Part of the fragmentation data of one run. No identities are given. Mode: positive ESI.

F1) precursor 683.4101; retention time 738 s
m/z	53.013	133.170	158.182	159.047	165.168	207.231	213.202	214.226	227.280	237.224	249.222	249.304	266.093	357.399	363.112	383.408	399.445	430.476	441.483	448.120	465.456	471.398	510.617	545.654	568.155	573.605	601.600	607.680	613.653	645.192	679.796	680.890	681.018	681.715	681.783	681.844
I(rel)	33.9	28.0	32.8	26.8	29.2	27.4	26.2	28.6	28.6	29.2	31.0	30.4	33.3	28.0	28.0	26.2	37.5	27.4	26.8	38.7	33.3	28.0	26.8	27.4	31.6	37.5	28.0	41.1	29.2	31.6	31.0	26.8	28.0	57.2	43.5	100.0

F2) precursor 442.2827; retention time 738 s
m/z	159.037	242.124	299.315	305.112	315.310	319.674	337.322	338.317	371.347	373.318	399.441	436.187	439.431	439.481	440.500
I(rel)	75.5	75.5	98.1	67.9	100.0	71.7	69.8	84.9	67.9	67.9	77.4	71.7	75.5	71.7	98.1

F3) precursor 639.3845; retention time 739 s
m/z	117.141	125.146	155.136	160.047	163.024	167.075	177.162	201.197	207.184	263.294	269.081	271.276	282.056	287.269	297.201	301.126	307.289	325.339	367.126	368.176	375.376	383.378	458.430	486.301	510.555	516.094	520.826	533.223	558.484	569.555	635.752	637.566	637.778
I(rel)	44.8	40.0	43.2	38.4	40.0	32.0	35.2	34.4	44.0	40.0	34.4	41.6	36.8	32.8	36.0	36.8	33.6	35.2	32.8	34.4	36.0	33.6	33.6	34.4	44.0	36.8	34.4	40.8	34.4	68.8	50.4	55.2	100.0

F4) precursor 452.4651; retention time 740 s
m/z	112.999	198.103	209.195	227.038	245.207	275.315	315.254	321.009	324.302	365.293	371.321	381.438	385.375	413.406	414.428	415.438	419.412
I(rel)	80.4	68.6	68.6	90.2	76.5	84.3	74.5	94.1	78.4	74.5	92.2	68.6	80.4	74.5	76.5	80.4	100.0

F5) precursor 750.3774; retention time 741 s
m/z	227.041	267.290	346.307	431.068	466.704	611.687	612.690	656.621	683.688	685.751	694.612	709.639	710.645	711.643	712.648	713.650	747.122	747.781	747.847	748.129	748.784	748.872
I(rel)	2.9	2.5	2.1	2.8	2.3	3.7	2.0	2.1	3.4	2.1	3.4	100.0	36.8	50.3	18.3	4.7	11.0	2.3	4.1	7.3	2.7	4.1

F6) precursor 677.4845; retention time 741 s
m/z	107.129	123.165	135.051	159.022	222.237	235.217	257.200	263.257	264.263	269.060	297.261	304.376	305.359	329.369	332.363	347.380	348.389	350.404	358.413	363.058	371.391	397.418	398.426	477.501	535.591	544.974	611.687	612.690	613.565	633.614	633.666	657.846	674.543	674.742	675.759	675.797
I(rel)	10.9	8.9	8.7	8.9	11.9	23.7	9.1	43.7	8.7	9.1	9.1	9.9	10.9	9.7	8.6	16.3	11.3	15.7	10.3	8.9	8.7	100.0	29.4	9.1	8.7	8.6	39.0	28.0	8.6	9.3	11.7	9.9	11.3	12.1	11.5	26.6

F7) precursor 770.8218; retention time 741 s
m/z	108.125	159.022	180.132	209.183	227.034	238.994	259.113	265.240	266.065	267.231	275.269	303.311	308.309	313.349	345.367	363.060	369.371	381.240	391.368	392.370	411.390	417.430	431.071	433.371	470.084	471.547	494.451	499.083	537.422	567.094	595.601	618.681	631.151	635.110	767.817	768.307
I(rel)	9.9	20.2	9.9	10.3	100.0	9.3	9.1	10.3	10.1	13.4	12.6	9.3	11.3	10.5	15.9	30.5	9.7	10.5	9.9	10.5	9.1	15.1	33.2	9.7	16.5	10.3	10.9	56.3	10.3	14.0	9.7	10.3	10.5	13.4	13.8	9.9

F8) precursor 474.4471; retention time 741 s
m/z	108.004	116.093	134.029	135.056	172.174	201.022	227.041	228.041	256.164	271.081	271.229	288.148	320.268	427.509	441.433	441.918	471.279	471.460	472.271	472.475	472.578	472.660	474.452
I(rel)	58.7	61.3	48.8	53.8	51.2	98.8	62.5	45.0	43.7	48.8	43.7	48.8	62.5	56.3	58.7	56.3	36.3	51.2	100.0	42.5	57.5	43.7	43.7

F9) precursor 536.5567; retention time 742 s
m/z	102.136	110.957	124.141	159.027	227.048	255.230	266.081	267.084	279.285	330.976	335.388	402.108	405.092	420.761	437.423	453.987	459.143	469.535	474.341	481.164	482.400	494.582	498.587	500.991	518.690	533.807	534.566	534.648	534.737	534.814	534.868
I(rel)	15.4	12.3	12.6	12.9	27.7	12.6	50.7	18.9	12.3	12.9	12.3	31.0	12.3	12.1	14.3	20.8	13.2	14.3	12.1	12.3	12.1	14.0	13.7	12.3	13.7	68.8	19.7	21.1	15.6	100.0	14.8

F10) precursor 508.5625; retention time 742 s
m/z	122.148	183.181	188.180	201.036	203.155	305.107	305.304	316.928	318.092	372.144	425.355	437.423	438.431	440.790	441.446	441.488	444.425	448.500	464.722	465.526	465.713	467.977	469.511	471.316	500.060	505.562	505.756	506.526	506.737	506.791
I(rel)	43.4	40.4	48.5	43.4	37.4	41.4	75.8	44.5	38.4	39.4	48.5	49.5	45.5	53.6	47.5	55.6	40.4	41.4	40.4	39.4	37.4	39.4	43.4	55.6	45.5	41.4	44.5	44.5	83.8	100.0

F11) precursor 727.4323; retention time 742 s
m/z	140.180	148.177	165.166	209.134	219.013	227.051	230.214	247.232	250.173	276.280	287.285	293.275	306.303	317.347	337.077	345.316	347.365	384.390	421.203	445.474	466.742	516.114	560.648	589.739	621.668	649.052	655.804	656.748	657.648	685.731	686.761	686.804	723.781	725.707	725.837	725.904
I(rel)	42.5	30.2	29.5	34.5	42.5	43.9	36.0	56.8	38.1	29.5	28.8	38.1	30.2	33.8	33.1	31.7	30.2	28.8	36.0	33.8	36.7	30.2	30.2	34.5	30.2	36.7	30.9	33.8	36.7	100.0	82.0	64.7	35.3	74.1	38.9	54.7

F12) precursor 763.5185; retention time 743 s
m/z	108.022	147.106	149.194	217.102	234.185	241.123	248.238	257.218	271.100	275.248	305.307	318.320	319.322	335.150	342.356	345.394	411.443	427.419	441.542	448.100	489.080	503.949	522.839	583.125	598.696	625.138	627.648	631.711	675.810	703.789	728.420	738.766	759.535	760.907	761.104	761.877
I(rel)	26.7	26.2	23.3	25.2	25.7	26.7	21.4	23.3	24.8	27.2	48.0	100.0	21.8	21.8	22.8	35.9	25.2	20.9	24.8	21.4	23.8	23.8	30.1	21.4	25.7	28.1	21.8	21.8	21.4	28.6	22.3	23.3	23.3	31.5	38.8	31.5

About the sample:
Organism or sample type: Cyanobacteria
Acquired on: maXis
Preparation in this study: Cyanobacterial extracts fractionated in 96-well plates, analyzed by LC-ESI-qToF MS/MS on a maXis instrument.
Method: LC-ESI-qToF MS/MS, maXis
Study: Cyanobacteria
MassIVE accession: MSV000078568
